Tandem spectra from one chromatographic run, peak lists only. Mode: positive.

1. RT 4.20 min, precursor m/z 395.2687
91.0588   18
101.0605   24
118.0853   100
118.1103   24
202.1054   8
278.1946   16
300.8842   11
316.8422   13
336.8659   16
339.2197   19
347.1892   6
365.1985   27
370.9750   17
374.9062   19

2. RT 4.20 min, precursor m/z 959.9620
219.1118   40
229.1859   46
267.1584   51
413.9125   41
623.2779   40
632.8134   47
634.8152   50
663.8859   44
717.2715   41
729.8217   42
848.7709   45
872.7415   46
958.0173   41
959.9620   100

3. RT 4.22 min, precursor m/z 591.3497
191.0853   38
193.0911   40
231.1132   27
233.1333   46
278.1905   100
278.2474   34
279.1945   47
338.1223   36
341.9457   29
372.9458   25
386.9806   26
390.0605   25
461.8074   34
484.7924   29

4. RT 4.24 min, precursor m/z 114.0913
114.0304   26
114.0918   100
114.5469   5

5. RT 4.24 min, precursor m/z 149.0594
105.0319   48
110.9480   33
131.9742   68
132.0999   56
149.0603   100

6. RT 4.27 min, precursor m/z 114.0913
98.9354   7
114.0913   100

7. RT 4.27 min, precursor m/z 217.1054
125.0939   100
193.9594   72
197.9331   21
200.1657   53
201.0498   78

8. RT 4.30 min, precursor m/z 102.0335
79.0169   42
84.9576   47
88.0237   100
90.0241   8
97.0268   64
99.9286   9
100.0161   16
100.0333   48

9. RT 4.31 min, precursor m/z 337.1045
93.0655   22
224.8788   14
256.9543   16
261.0494   22
280.1275   21
293.1484   16
310.9149   9
312.8213   38
335.0660   18
335.2043   5
335.2334   18
337.1071   100

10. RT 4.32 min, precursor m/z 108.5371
87.0037   35
97.5169   100
98.0103   8
98.5114   85
107.0174   15

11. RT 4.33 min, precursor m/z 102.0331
79.0178   26
84.9630   19
88.0227   100
97.0264   29

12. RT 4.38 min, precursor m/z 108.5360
87.0056   43
89.5062   45
98.5104   100

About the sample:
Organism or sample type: Homo sapiens
Instrument: maXis
Study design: Skin swabs from a single volunteer were collected at psoriasis lesions and at nearby healthy skin to compare skin metabolites. The design is a pilot observational comparison of lesional versus healthy skin, with blanks and empty swabs.
Clinical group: healthy
Material: skin swab
Extract: ethanol-water (1:1)
Method: C18 reverse phase, ESI positive, maXis
Project: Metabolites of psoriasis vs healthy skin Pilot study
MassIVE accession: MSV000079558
